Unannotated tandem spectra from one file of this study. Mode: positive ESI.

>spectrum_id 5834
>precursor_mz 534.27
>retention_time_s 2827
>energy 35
# Product m/z,intensity
184.86,88
186.02,73
203.16,59
204.02,829
231.09,202
299.25,44
317.28,808
327.15,79
328.19,53
345.19,321
382.08,73
400.11,471
419.42,202
427.34,67
428.33,49
445.31,803
448.12,298
458.02,118
459.10,121
467.68,42
476.34,543
512.89,72
516.82,1000
517.45,152
525.56,619
$$$$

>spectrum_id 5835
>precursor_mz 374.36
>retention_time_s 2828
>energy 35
# Product m/z,intensity
246.84,348
248.01,326
310.07,324
318.41,511
329.84,633
330.74,661
331.91,183
332.79,216
333.94,230
338.00,179
345.82,215
346.81,206
349.92,201
351.76,229
354.06,363
355.63,203
356.26,619
357.17,222
358.76,244
359.71,331
362.45,774
363.63,439
364.57,522
365.41,1000
367.65,230
368.42,326
371.48,321
374.69,417
$$$$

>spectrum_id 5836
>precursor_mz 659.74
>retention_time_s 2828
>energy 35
# Product m/z,intensity
512.35,44
514.25,86
521.38,41
522.83,41
530.50,359
542.00,56
575.45,41
584.97,70
585.78,72
586.83,47
589.61,57
596.42,89
600.94,59
615.35,122
641.28,315
642.21,161
643.29,95
644.39,52
645.34,98
647.62,82
649.85,1000
650.60,187
652.78,42
660.00,53
$$$$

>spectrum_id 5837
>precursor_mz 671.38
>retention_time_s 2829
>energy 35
# Product m/z,intensity
251.24,124
297.94,74
308.99,111
365.34,1000
427.10,144
458.26,173
498.32,136
501.38,488
502.38,85
589.57,87
596.46,85
598.50,394
599.52,107
600.71,95
606.81,143
610.84,74
628.72,95
629.56,77
644.16,80
645.10,83
651.38,88
653.22,183
654.32,202
658.86,117
659.73,95
660.54,76
661.65,202
662.65,469
$$$$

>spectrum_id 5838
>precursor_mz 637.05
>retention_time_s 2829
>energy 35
# Product m/z,intensity
562.67,381
564.68,436
565.92,532
567.13,450
572.79,400
574.43,389
576.31,344
580.57,285
581.39,365
592.55,780
593.67,750
594.57,588
595.49,432
611.69,286
616.78,407
618.43,748
619.23,1000
619.90,514
622.38,296
623.25,403
623.95,485
625.08,871
626.07,870
627.38,956
628.06,942
629.25,471
631.79,368
636.69,501
$$$$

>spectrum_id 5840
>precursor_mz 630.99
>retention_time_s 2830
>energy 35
# Product m/z,intensity
240.11,236
258.17,84
274.20,214
316.26,42
325.21,193
345.23,655
353.08,691
371.30,82
412.24,48
422.25,111
440.30,357
460.36,726
502.43,425
537.20,472
555.15,665
557.38,83
558.37,91
575.42,1000
613.12,597
617.33,43
622.10,40
$$$$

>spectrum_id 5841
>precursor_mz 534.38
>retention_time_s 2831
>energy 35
# Product m/z,intensity
184.97,98
186.15,96
203.15,68
204.06,874
231.05,220
299.19,44
317.32,918
327.12,94
328.25,47
345.25,329
382.20,88
383.20,41
400.12,556
419.49,223
427.38,72
428.41,40
445.43,840
446.44,68
448.12,325
458.14,120
459.19,80
468.16,46
476.39,656
516.74,1000
517.49,261
525.64,786
$$$$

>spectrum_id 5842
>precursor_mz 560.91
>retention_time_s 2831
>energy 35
# Product m/z,intensity
343.24,43
373.69,61
416.14,48
423.96,46
437.20,69
445.72,174
486.41,52
490.40,63
492.91,54
494.57,173
497.01,49
499.23,133
500.66,45
501.86,75
503.27,130
516.62,152
542.76,373
543.42,273
551.81,1000
$$$$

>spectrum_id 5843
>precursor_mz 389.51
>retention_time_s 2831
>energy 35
# Product m/z,intensity
260.83,369
278.63,322
301.82,267
318.07,988
319.55,568
329.07,318
333.83,426
344.33,290
345.02,422
345.98,632
351.79,260
360.90,315
363.78,724
366.76,285
370.92,360
372.12,694
374.35,293
375.06,314
376.86,361
377.79,642
378.70,369
380.07,1000
380.91,377
381.80,591
383.84,364
384.71,394
386.68,401
389.86,428
$$$$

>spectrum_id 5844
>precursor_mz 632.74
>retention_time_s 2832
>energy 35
# Product m/z,intensity
345.18,880
501.54,204
509.54,130
542.58,149
558.51,153
560.50,189
561.67,169
568.09,177
568.82,145
572.22,238
573.16,213
574.20,215
575.31,334
576.50,239
577.77,245
588.70,388
604.02,183
605.79,139
614.16,879
615.37,1000
616.78,618
617.50,212
618.85,252
620.73,514
623.16,465
624.11,655
627.28,146
632.94,386
$$$$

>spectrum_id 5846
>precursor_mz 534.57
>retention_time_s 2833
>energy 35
# Product m/z,intensity
185.00,100
186.05,121
203.24,107
204.06,912
205.16,50
230.90,208
299.27,44
317.34,935
318.26,76
327.17,78
345.14,335
382.12,87
383.27,46
400.13,552
419.42,221
427.36,64
428.50,47
445.37,870
446.49,84
448.18,346
458.26,140
459.19,99
476.28,694
477.23,78
516.86,1000
517.52,416
525.59,873
526.47,46
$$$$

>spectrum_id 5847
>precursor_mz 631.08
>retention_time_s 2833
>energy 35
# Product m/z,intensity
239.96,213
258.02,111
274.25,205
325.20,168
345.37,693
353.18,584
371.25,93
422.23,112
440.15,304
460.43,682
502.43,379
537.22,433
538.31,46
555.23,516
557.43,108
558.40,82
575.41,1000
613.06,495
$$$$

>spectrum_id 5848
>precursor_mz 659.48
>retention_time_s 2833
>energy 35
# Product m/z,intensity
332.91,83
414.22,85
514.31,122
530.36,540
532.32,97
568.76,89
569.79,89
584.90,285
585.86,293
586.62,269
587.58,108
596.32,167
597.21,154
601.35,153
605.27,116
609.42,99
616.02,96
617.00,138
639.07,112
640.66,170
641.31,550
642.12,213
643.69,79
645.38,83
647.91,147
650.03,1000
651.25,155
659.62,151
$$$$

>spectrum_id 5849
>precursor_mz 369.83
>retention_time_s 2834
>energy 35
# Product m/z,intensity
242.90,1000
297.27,205
299.82,227
307.45,239
311.92,160
325.06,479
325.89,472
326.96,205
327.79,236
331.13,741
333.93,175
342.01,160
342.82,171
343.80,237
344.82,192
345.76,364
351.24,490
351.98,309
355.16,304
357.39,410
358.61,332
359.90,312
360.91,477
363.18,519
363.88,604
364.85,206
366.60,255
369.78,564
$$$$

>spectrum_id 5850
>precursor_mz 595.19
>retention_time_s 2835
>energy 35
# Product m/z,intensity
504.88,246
507.05,358
520.57,762
522.04,391
522.91,341
523.73,443
524.80,195
530.53,444
532.03,267
537.51,219
541.96,256
550.40,300
551.14,447
551.91,479
553.71,263
568.55,274
569.60,230
575.46,234
576.28,279
577.26,1000
578.21,485
579.73,315
580.44,302
582.69,674
585.07,379
585.99,727
586.74,359
594.94,329
$$$$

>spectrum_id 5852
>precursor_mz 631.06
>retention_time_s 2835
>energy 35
# Product m/z,intensity
239.96,184
258.04,97
274.28,165
325.16,168
345.31,583
353.19,549
371.24,72
422.28,103
440.21,296
460.32,598
502.43,366
537.22,437
538.13,44
555.21,515
556.31,43
557.43,96
558.48,59
575.47,1000
613.04,427
$$$$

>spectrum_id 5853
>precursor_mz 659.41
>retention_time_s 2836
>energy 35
# Product m/z,intensity
345.30,49
460.25,57
514.19,88
521.70,43
530.26,246
531.41,50
584.62,52
585.80,82
586.60,44
593.66,62
595.91,42
640.22,63
641.15,404
642.00,52
643.02,62
643.84,123
646.92,105
649.80,1000
650.62,88
$$$$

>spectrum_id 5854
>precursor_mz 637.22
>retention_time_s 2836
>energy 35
# Product m/z,intensity
525.02,324
561.12,226
564.19,548
565.72,399
566.68,214
572.04,315
574.89,250
576.14,391
579.85,416
581.63,256
582.78,318
592.70,706
593.67,319
596.05,319
610.60,239
611.74,251
618.88,1000
619.57,555
620.34,243
621.42,362
623.32,409
624.79,853
625.82,477
626.55,385
627.67,996
628.54,547
629.24,284
636.93,244
$$$$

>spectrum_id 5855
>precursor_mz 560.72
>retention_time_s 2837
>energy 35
# Product m/z,intensity
343.29,41
373.64,41
415.40,48
416.26,40
423.73,49
428.43,42
437.02,85
445.69,220
486.09,80
490.26,66
493.09,45
494.53,200
499.44,137
500.89,71
501.78,53
503.20,161
515.98,54
516.90,146
542.77,545
543.47,313
546.37,48
551.20,185
551.87,1000
$$$$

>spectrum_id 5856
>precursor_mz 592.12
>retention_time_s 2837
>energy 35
# Product m/z,intensity
276.24,333
317.42,322
408.18,429
475.41,251
506.59,197
508.88,235
510.71,243
516.36,196
519.89,172
522.48,197
533.28,231
534.18,236
547.77,266
551.07,184
565.37,201
566.81,240
571.86,179
573.31,241
574.36,1000
577.20,248
578.25,173
579.31,433
579.91,476
580.67,285
582.37,650
583.21,406
585.59,171
591.84,307
$$$$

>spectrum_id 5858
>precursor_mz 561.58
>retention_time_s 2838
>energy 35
# Product m/z,intensity
373.78,60
416.17,43
437.54,44
445.97,186
490.65,42
494.28,54
494.94,85
499.21,65
499.95,42
502.10,62
503.49,126
516.68,115
517.43,42
543.13,375
544.02,103
552.06,1000
552.89,74
$$$$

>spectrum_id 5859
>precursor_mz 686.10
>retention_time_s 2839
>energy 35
# Product m/z,intensity
541.61,102
556.86,191
602.63,127
603.90,113
604.81,121
609.17,133
611.94,189
613.38,359
615.27,267
620.47,109
621.48,107
624.36,354
626.46,130
627.51,314
641.82,135
642.46,130
644.77,159
659.70,120
667.51,540
668.33,438
669.61,360
670.53,483
672.57,262
673.73,195
674.41,172
676.42,1000
677.50,283
678.64,106
$$$$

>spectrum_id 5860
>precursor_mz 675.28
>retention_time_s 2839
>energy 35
# Product m/z,intensity
583.74,110
586.58,115
588.16,94
597.98,192
598.83,126
599.77,151
600.86,122
601.78,147
602.40,247
609.71,111
610.78,201
611.46,107
613.87,182
616.56,92
619.38,123
630.75,148
631.72,131
633.47,1000
657.08,552
658.00,200
659.11,228
659.85,93
660.95,212
661.73,332
662.91,460
664.68,133
665.73,585
666.65,453
$$$$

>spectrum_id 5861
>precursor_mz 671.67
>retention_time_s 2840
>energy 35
# Product m/z,intensity
251.45,193
316.05,132
365.48,1000
427.09,134
458.65,473
498.03,188
499.19,89
501.49,441
502.50,151
561.65,123
582.14,106
595.10,92
598.57,304
599.51,304
600.48,224
607.08,114
628.64,170
643.90,108
653.34,304
654.46,181
655.81,212
656.77,120
658.98,171
659.68,249
660.79,97
661.91,489
662.85,626
671.58,121
$$$$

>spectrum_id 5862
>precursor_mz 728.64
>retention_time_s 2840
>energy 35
# Product m/z,intensity
271.14,45
288.24,1000
441.30,59
710.51,81
711.59,119
$$$$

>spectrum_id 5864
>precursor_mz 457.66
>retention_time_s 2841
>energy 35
# Product m/z,intensity
274.19,187
329.20,494
345.16,266
347.28,194
364.82,457
401.01,173
412.68,252
413.68,339
415.06,223
415.93,284
417.05,348
417.82,230
431.52,220
437.08,249
437.98,189
439.31,535
440.19,306
441.18,527
442.29,587
443.27,326
445.22,1000
446.00,179
447.20,517
448.14,574
448.77,596
449.37,383
451.03,477
457.51,377
$$$$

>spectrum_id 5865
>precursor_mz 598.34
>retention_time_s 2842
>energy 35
# Product m/z,intensity
293.15,304
331.31,314
422.43,294
432.46,1000
433.33,290
508.75,294
523.94,293
524.94,912
525.92,411
526.85,713
531.52,471
532.49,598
534.30,375
536.61,436
542.40,319
553.87,520
554.91,635
556.99,382
571.86,315
572.49,320
579.63,596
580.44,348
581.36,475
582.72,410
583.56,295
586.23,708
588.78,719
589.53,865
$$$$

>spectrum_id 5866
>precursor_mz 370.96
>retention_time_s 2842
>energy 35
# Product m/z,intensity
244.17,207
245.08,205
298.95,209
307.02,243
311.17,290
313.22,222
326.87,508
328.77,440
342.47,313
343.45,318
344.63,461
346.66,265
347.71,403
350.56,247
351.38,286
352.32,669
353.14,1000
354.11,386
355.97,301
358.05,237
358.93,239
359.81,220
360.90,788
361.77,611
362.59,215
365.63,614
367.90,295
370.91,640
$$$$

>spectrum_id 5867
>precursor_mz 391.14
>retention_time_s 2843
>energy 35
# Product m/z,intensity
318.31,358
332.95,274
334.78,292
346.14,837
346.99,1000
347.96,710
348.92,291
350.19,295
353.93,274
362.81,382
363.88,378
364.82,644
365.75,519
366.67,325
367.72,330
373.13,844
374.40,369
375.74,300
376.79,293
378.87,703
381.00,827
381.93,966
383.07,875
384.33,767
385.06,546
385.83,510
387.71,493
391.06,552
$$$$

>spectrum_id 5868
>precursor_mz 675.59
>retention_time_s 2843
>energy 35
# Product m/z,intensity
500.95,81
524.62,88
565.08,88
582.46,108
584.75,127
601.02,124
601.92,175
602.96,192
606.83,84
610.03,176
611.07,352
612.05,118
614.15,199
618.21,168
620.98,125
631.48,91
633.22,1000
633.94,361
656.79,210
657.58,280
659.90,549
660.97,125
661.90,176
662.80,138
663.77,112
665.95,932
666.71,280
673.95,79
$$$$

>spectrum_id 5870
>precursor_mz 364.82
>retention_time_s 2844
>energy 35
# Product m/z,intensity
185.05,482
212.98,1000
281.23,93
288.26,367
347.13,47
$$$$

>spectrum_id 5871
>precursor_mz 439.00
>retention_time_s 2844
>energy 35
# Product m/z,intensity
274.21,330
348.96,449
366.77,453
367.78,197
378.00,191
379.08,184
379.90,178
382.13,284
394.82,511
395.79,914
396.78,187
410.88,292
411.94,320
412.73,340
413.75,443
418.75,444
420.13,353
421.08,495
422.20,236
423.29,398
425.89,216
426.72,1000
427.80,555
429.17,313
430.12,421
432.60,205
433.66,197
438.67,588
$$$$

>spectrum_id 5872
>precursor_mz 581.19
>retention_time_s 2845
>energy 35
# Product m/z,intensity
461.35,112
508.77,611
509.42,101
513.09,46
516.05,72
562.53,69
565.58,43
566.51,1000
569.07,78
571.46,204
572.42,145
$$$$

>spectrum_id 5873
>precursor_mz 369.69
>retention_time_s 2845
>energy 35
# Product m/z,intensity
242.84,1000
298.64,426
303.20,324
307.95,355
311.94,272
312.75,257
313.83,402
324.73,794
325.79,872
327.23,724
330.99,727
341.85,433
342.76,482
343.94,362
344.94,404
345.84,428
349.79,257
351.18,498
352.18,583
358.93,301
360.01,616
360.75,457
361.77,365
363.10,982
363.95,521
364.74,245
366.44,334
369.85,517
$$$$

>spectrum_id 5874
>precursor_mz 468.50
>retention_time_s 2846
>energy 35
# Product m/z,intensity
332.95,89
363.87,166
377.91,1000
378.87,104
381.20,66
393.94,146
395.43,394
403.90,70
408.96,456
411.19,91
423.79,190
424.87,98
426.15,138
440.07,96
441.78,69
442.65,90
444.84,130
448.30,140
450.27,221
451.26,116
452.63,163
455.84,123
456.63,198
457.87,66
458.95,235
460.01,157
461.82,75
462.58,67
$$$$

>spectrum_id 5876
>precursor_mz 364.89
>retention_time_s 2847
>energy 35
# Product m/z,intensity
185.00,450
213.05,1000
281.24,96
288.22,417
$$$$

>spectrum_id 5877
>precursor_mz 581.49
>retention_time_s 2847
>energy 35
# Product m/z,intensity
395.85,45
433.19,52
456.87,52
460.54,52
461.22,152
462.26,52
508.95,786
509.58,410
515.95,129
517.30,54
566.40,1000
567.00,874
569.12,91
569.97,63
571.99,54
572.69,83
$$$$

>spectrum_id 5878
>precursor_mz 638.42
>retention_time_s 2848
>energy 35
# Product m/z,intensity
397.12,241
559.54,267
562.22,279
564.53,265
565.73,315
566.46,243
571.78,295
573.36,309
574.48,329
575.51,475
579.80,395
593.29,237
594.88,296
595.77,332
611.91,283
612.69,250
618.46,237
619.52,627
620.38,889
621.16,377
622.24,446
623.25,833
624.38,372
627.06,523
628.99,1000
630.05,562
631.29,232
634.12,255
$$$$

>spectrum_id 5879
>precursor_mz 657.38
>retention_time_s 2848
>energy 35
# Product m/z,intensity
529.08,116
537.14,80
568.06,60
574.74,92
575.35,147
584.10,177
584.90,93
591.80,162
593.12,120
594.36,129
595.82,204
598.49,94
599.91,102
601.07,104
601.92,122
612.57,202
613.55,71
615.17,60
616.90,57
636.91,64
639.30,1000
640.20,177
642.07,74
643.66,180
645.03,104
646.16,153
648.27,956
657.69,100
$$$$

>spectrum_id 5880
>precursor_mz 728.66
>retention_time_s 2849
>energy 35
# Product m/z,intensity
271.18,42
288.18,1000
441.25,49
710.69,78
711.63,117
$$$$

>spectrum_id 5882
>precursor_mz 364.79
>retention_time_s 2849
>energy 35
# Product m/z,intensity
185.17,505
213.01,1000
281.22,119
288.11,453
321.01,56
347.24,51
352.56,43
$$$$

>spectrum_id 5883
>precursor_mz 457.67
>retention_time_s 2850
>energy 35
# Product m/z,intensity
258.09,317
274.32,322
329.10,504
330.30,209
345.32,388
383.00,215
396.43,267
397.88,575
399.82,205
413.07,392
414.05,319
415.24,201
417.37,269
431.70,250
438.76,198
439.40,962
440.21,615
441.42,514
442.30,652
443.04,792
445.22,922
446.08,408
447.40,1000
448.17,513
449.14,432
451.10,495
452.09,289
457.91,200
$$$$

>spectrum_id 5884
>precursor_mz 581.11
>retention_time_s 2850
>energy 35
# Product m/z,intensity
433.17,41
456.58,42
461.08,139
508.92,691
516.12,58
566.40,1000
569.10,54
571.57,70
572.39,81
$$$$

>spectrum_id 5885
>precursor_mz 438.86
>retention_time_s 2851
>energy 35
# Product m/z,intensity
348.21,179
348.91,423
365.23,255
366.36,256
366.97,480
373.60,181
378.97,183
394.08,213
394.89,634
395.87,506
397.02,500
398.28,318
403.94,203
410.78,208
412.69,639
413.58,338
415.66,179
420.03,427
421.02,675
422.37,252
423.10,191
423.99,199
425.04,216
426.29,232
428.56,438
429.53,1000
430.35,406
432.90,342
$$$$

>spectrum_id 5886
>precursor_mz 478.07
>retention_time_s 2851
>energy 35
# Product m/z,intensity
388.00,240
402.97,222
403.86,362
405.15,300
405.89,447
419.00,203
419.99,244
420.86,243
421.72,307
422.87,237
432.94,290
433.82,735
434.99,442
436.09,254
450.43,196
451.68,463
458.57,319
459.40,540
460.31,533
462.02,196
462.73,235
463.59,399
466.08,463
466.87,237
468.37,1000
469.09,358
469.69,326
477.89,250
$$$$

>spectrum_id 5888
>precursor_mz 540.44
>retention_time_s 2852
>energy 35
# Product m/z,intensity
274.14,402
449.57,348
457.46,332
461.90,383
465.78,518
467.94,713
473.65,395
476.26,472
477.52,470
480.09,503
483.51,784
495.32,333
497.08,886
498.01,430
498.97,534
511.70,418
513.54,339
514.73,330
522.14,521
522.78,1000
524.72,500
526.65,399
527.42,340
528.42,581
529.33,639
530.72,462
531.47,697
540.73,611
$$$$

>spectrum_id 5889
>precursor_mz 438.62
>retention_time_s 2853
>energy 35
# Product m/z,intensity
274.03,258
334.86,203
348.20,221
348.91,497
363.91,214
365.81,201
366.84,503
368.85,242
379.22,220
381.43,198
393.19,193
394.26,425
394.98,353
396.84,202
409.94,205
411.58,233
412.62,331
418.54,318
420.19,521
421.25,191
422.78,544
424.12,444
426.43,1000
427.87,592
428.66,354
429.59,529
430.67,175
438.26,381
$$$$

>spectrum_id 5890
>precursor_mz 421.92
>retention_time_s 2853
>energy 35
# Product m/z,intensity
331.90,625
332.84,241
349.50,423
359.74,219
365.13,385
366.88,329
377.02,470
377.85,384
378.96,431
380.24,347
393.65,276
395.16,336
395.90,574
396.91,499
397.75,257
402.79,301
403.58,428
404.33,598
405.16,314
408.59,258
412.02,564
413.05,1000
413.73,408
414.81,378
416.75,337
418.14,241
419.71,288
422.01,553
$$$$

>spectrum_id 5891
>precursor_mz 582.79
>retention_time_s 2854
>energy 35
# Product m/z,intensity
461.13,130
462.30,128
464.38,95
466.69,80
467.45,126
492.80,142
494.75,109
500.92,205
508.78,230
509.68,475
510.39,310
513.62,72
518.12,138
538.66,115
539.36,85
540.52,103
556.54,174
562.84,103
564.60,163
566.80,771
567.74,1000
568.63,189
570.49,722
571.19,76
572.38,164
573.44,471
574.33,160
582.97,81
$$$$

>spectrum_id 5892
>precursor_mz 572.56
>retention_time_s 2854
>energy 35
# Product m/z,intensity
480.42,128
481.72,319
483.34,97
497.79,363
499.21,114
503.31,104
507.62,137
508.43,106
512.67,143
514.19,140
515.18,108
516.08,128
527.68,121
529.78,242
531.71,146
532.93,137
534.38,116
545.66,120
554.18,392
555.19,197
556.36,204
557.49,119
558.73,98
560.33,338
562.94,1000
563.82,289
565.91,140
568.47,107
$$$$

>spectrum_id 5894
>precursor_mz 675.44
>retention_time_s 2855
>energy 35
# Product m/z,intensity
274.31,206
345.28,123
561.42,115
589.51,130
599.54,118
600.62,117
601.58,175
602.89,359
608.49,133
609.55,115
610.98,465
611.82,123
614.01,135
615.31,175
617.16,128
618.15,121
632.35,113
633.50,891
655.85,120
656.87,542
657.65,1000
658.88,414
659.95,148
660.68,187
662.04,825
662.91,253
663.89,190
666.03,725
$$$$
